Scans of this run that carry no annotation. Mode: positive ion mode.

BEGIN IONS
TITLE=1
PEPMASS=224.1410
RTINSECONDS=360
166.058 107
165.055 999
121.066 287
119.050 41
101.952 48
100.113 53
93.070 299
79.053 51
END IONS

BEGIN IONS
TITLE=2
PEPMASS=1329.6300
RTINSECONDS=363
728.424 256
727.417 589
627.167 55
626.162 175
625.161 999
END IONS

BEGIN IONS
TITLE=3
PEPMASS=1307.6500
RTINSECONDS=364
733.419 130
732.418 270
731.415 604
645.414 101
628.405 121
627.404 230
613.372 106
595.362 135
585.392 193
567.383 93
557.388 165
556.386 441
555.383 999
538.374 263
537.373 602
497.362 111
479.356 197
471.133 99
437.342 221
420.334 153
419.331 539
407.331 214
401.320 191
340.094 92
339.093 494
321.082 146
309.081 186
307.081 169
295.103 270
291.071 101
273.061 106
265.092 141
211.150 153
201.128 136
163.060 363
131.050 434
END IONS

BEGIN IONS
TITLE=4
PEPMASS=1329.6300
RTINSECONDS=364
729.418 59
728.418 323
727.416 615
626.158 241
625.160 999
END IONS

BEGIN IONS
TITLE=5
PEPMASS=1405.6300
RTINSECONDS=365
732.418 109
731.412 390
628.411 138
627.407 191
586.393 69
585.394 146
567.379 166
557.378 91
556.385 420
555.383 905
539.381 99
538.373 437
537.370 999
497.361 160
479.348 133
471.135 170
453.125 88
437.340 117
420.334 132
419.331 373
407.330 96
401.320 123
340.093 119
339.092 798
321.080 221
309.083 320
295.102 229
291.073 107
273.061 129
265.091 80
259.082 66
211.146 68
201.128 113
163.060 345
145.051 67
131.050 118
END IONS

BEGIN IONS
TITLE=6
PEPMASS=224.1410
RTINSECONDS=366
166.058 71
165.055 999
121.066 281
101.951 57
100.112 45
93.070 226
58.065 46
END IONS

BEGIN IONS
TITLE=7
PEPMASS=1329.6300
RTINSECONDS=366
1282.885 73
1231.555 47
1230.550 47
1137.433 52
1036.954 60
804.431 93
728.419 258
727.431 133
727.400 343
715.404 47
651.053 61
627.156 54
626.162 319
625.164 999
439.360 68
438.339 47
425.341 53
421.347 75
189.168 54
175.154 69
163.061 68
END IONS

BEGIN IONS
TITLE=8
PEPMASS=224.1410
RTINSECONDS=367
166.059 80
165.055 999
121.065 291
101.951 76
100.114 54
93.071 263
79.053 56
END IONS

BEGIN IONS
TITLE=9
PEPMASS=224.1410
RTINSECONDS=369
166.061 101
165.056 999
121.065 299
101.952 67
100.114 61
99.969 40
93.070 365
79.056 57
END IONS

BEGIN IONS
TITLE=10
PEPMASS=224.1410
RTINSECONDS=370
166.056 95
165.056 999
121.065 326
102.928 69
100.113 46
93.070 282
79.054 77
END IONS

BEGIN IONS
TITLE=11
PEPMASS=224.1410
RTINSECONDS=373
166.056 110
165.055 999
122.069 41
121.065 272
101.950 79
93.070 305
79.054 66
58.066 53
END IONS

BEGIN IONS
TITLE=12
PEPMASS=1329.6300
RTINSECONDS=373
1232.467 57
1231.495 106
1099.449 57
1094.448 64
889.427 60
881.477 56
818.343 55
730.441 104
729.441 56
728.420 491
727.441 284
727.408 668
645.423 77
638.844 78
627.140 57
626.156 215
625.159 999
515.678 71
453.342 56
437.341 98
435.332 130
419.328 77
339.089 69
295.102 86
131.048 56
END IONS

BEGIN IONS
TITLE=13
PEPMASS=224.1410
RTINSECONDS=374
166.059 153
165.055 999
122.070 44
121.065 389
119.048 76
102.925 49
101.949 79
100.114 69
93.070 323
79.056 59
END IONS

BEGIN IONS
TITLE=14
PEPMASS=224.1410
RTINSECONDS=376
182.963 41
166.059 109
165.055 999
137.964 62
121.066 308
119.050 77
101.950 135
100.114 87
93.070 347
79.055 93
58.066 45
END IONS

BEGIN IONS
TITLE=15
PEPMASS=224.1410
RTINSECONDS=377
166.058 110
165.055 999
122.069 48
121.066 321
101.951 95
100.112 45
93.070 406
79.055 115
END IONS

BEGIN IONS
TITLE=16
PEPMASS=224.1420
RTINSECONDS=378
166.060 95
165.055 999
121.066 334
119.046 41
101.950 64
93.070 318
79.054 69
END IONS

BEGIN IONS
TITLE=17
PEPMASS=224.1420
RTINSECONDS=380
182.961 46
166.060 108
165.055 999
121.066 251
119.049 84
101.950 128
100.112 63
93.070 252
79.055 49
58.066 52
END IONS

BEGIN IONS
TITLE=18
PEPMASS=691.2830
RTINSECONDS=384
184.072 999
END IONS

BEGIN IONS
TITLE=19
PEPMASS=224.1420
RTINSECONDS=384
166.058 133
165.055 999
138.971 43
121.065 365
119.052 55
101.950 85
100.111 71
93.071 320
79.055 132
END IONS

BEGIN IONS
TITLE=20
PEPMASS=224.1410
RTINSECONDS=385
166.059 128
165.056 999
121.065 253
102.925 47
101.952 69
100.113 55
94.073 41
93.071 296
79.055 89
END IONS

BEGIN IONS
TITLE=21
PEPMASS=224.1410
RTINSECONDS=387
166.059 133
165.055 999
138.977 40
122.067 43
121.065 373
101.952 77
100.112 51
93.071 359
79.055 67
END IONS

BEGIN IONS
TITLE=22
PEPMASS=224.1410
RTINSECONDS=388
166.058 147
165.056 999
121.065 378
101.952 85
93.071 353
79.053 81
END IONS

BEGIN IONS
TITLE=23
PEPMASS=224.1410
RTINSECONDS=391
166.060 110
165.056 999
138.972 43
121.066 291
119.048 56
101.950 91
100.115 77
94.072 42
93.071 329
79.053 104
END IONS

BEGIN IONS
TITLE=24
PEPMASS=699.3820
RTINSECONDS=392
659.140 999
END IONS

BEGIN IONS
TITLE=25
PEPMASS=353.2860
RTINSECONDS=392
335.259 62
263.230 43
262.224 196
261.222 999
243.211 226
187.150 48
177.161 41
173.133 87
163.150 90
161.133 89
159.119 83
149.133 94
147.117 70
145.099 42
135.118 109
133.101 84
123.117 95
121.103 71
109.101 94
107.085 58
95.086 121
93.071 48
81.071 101
67.056 48
END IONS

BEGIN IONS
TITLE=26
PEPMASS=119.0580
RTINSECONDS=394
109.070 67
103.995 85
92.058 188
91.055 999
82.055 43
79.019 64
78.042 90
77.038 370
59.072 73
58.067 96
END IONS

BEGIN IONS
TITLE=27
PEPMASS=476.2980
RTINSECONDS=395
336.262 309
335.259 999
304.262 171
261.224 52
END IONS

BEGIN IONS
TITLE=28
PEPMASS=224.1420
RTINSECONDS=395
182.963 61
166.057 98
165.055 999
121.066 302
101.952 89
93.071 356
END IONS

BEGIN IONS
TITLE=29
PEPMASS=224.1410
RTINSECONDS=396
166.060 99
165.055 999
121.066 282
101.951 98
100.112 42
94.073 44
93.070 459
79.054 65
END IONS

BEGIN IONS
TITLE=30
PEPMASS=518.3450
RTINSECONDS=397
501.318 70
500.313 238
185.078 61
184.074 999
104.107 593
END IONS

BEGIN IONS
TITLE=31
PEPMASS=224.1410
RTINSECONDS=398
182.960 41
166.059 127
165.056 999
138.974 48
121.066 371
119.047 44
101.950 76
100.114 65
99.970 44
93.071 400
79.055 61
END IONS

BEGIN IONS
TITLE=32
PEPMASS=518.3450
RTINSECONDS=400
501.319 51
500.313 147
336.262 42
335.255 308
185.075 62
184.074 999
104.107 608
88.041 52
END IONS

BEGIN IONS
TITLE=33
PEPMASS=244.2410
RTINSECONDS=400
228.212 200
228.201 67
227.201 600
226.225 64
226.212 146
216.118 67
208.168 83
206.188 137
205.921 124
193.042 109
187.907 72
183.913 75
183.180 128
183.171 122
181.091 70
171.120 81
165.919 76
164.929 260
163.979 64
163.040 67
162.983 89
161.980 185
136.930 121
125.135 75
124.088 999
123.118 67
117.072 67
111.083 61
109.098 121
109.065 61
95.087 369
84.050 106
81.073 102
74.923 86
62.060 693
END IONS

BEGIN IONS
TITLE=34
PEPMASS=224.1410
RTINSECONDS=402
166.060 119
165.056 999
141.938 42
121.066 269
119.049 60
101.950 77
100.113 66
93.071 317
79.055 53
END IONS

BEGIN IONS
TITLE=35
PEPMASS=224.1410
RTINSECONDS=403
166.060 116
165.055 999
122.069 40
121.065 320
101.952 64
93.071 314
79.054 93
END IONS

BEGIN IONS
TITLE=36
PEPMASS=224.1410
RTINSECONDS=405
166.061 108
165.055 999
121.066 257
119.049 58
101.949 73
100.112 49
93.071 340
79.054 97
END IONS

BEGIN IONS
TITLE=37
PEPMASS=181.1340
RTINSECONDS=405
163.112 114
153.128 41
145.102 92
141.985 73
139.989 79
139.077 42
135.119 126
135.080 69
125.060 106
111.045 296
107.086 54
105.072 49
100.958 434
98.985 999
98.962 901
95.086 57
80.974 59
57.933 46
END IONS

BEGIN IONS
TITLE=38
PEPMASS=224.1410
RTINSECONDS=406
186.026 54
166.059 94
165.055 999
121.066 315
102.924 45
101.951 86
100.112 56
93.070 336
79.056 73
END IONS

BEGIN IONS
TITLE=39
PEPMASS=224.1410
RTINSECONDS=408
166.060 125
165.056 999
138.971 45
121.065 296
119.048 61
102.928 45
101.952 111
100.113 61
93.070 297
79.054 75
END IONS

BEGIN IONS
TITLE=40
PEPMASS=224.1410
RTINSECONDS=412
166.065 40
166.054 52
165.055 999
138.973 48
121.066 239
119.050 44
102.926 41
101.950 45
100.115 48
93.070 262
79.055 80
END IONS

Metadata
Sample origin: Camellia sinensis
Run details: material: green tea
Dataset: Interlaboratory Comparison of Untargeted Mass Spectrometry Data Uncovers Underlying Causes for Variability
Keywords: natural products, green tea, comparison
Repository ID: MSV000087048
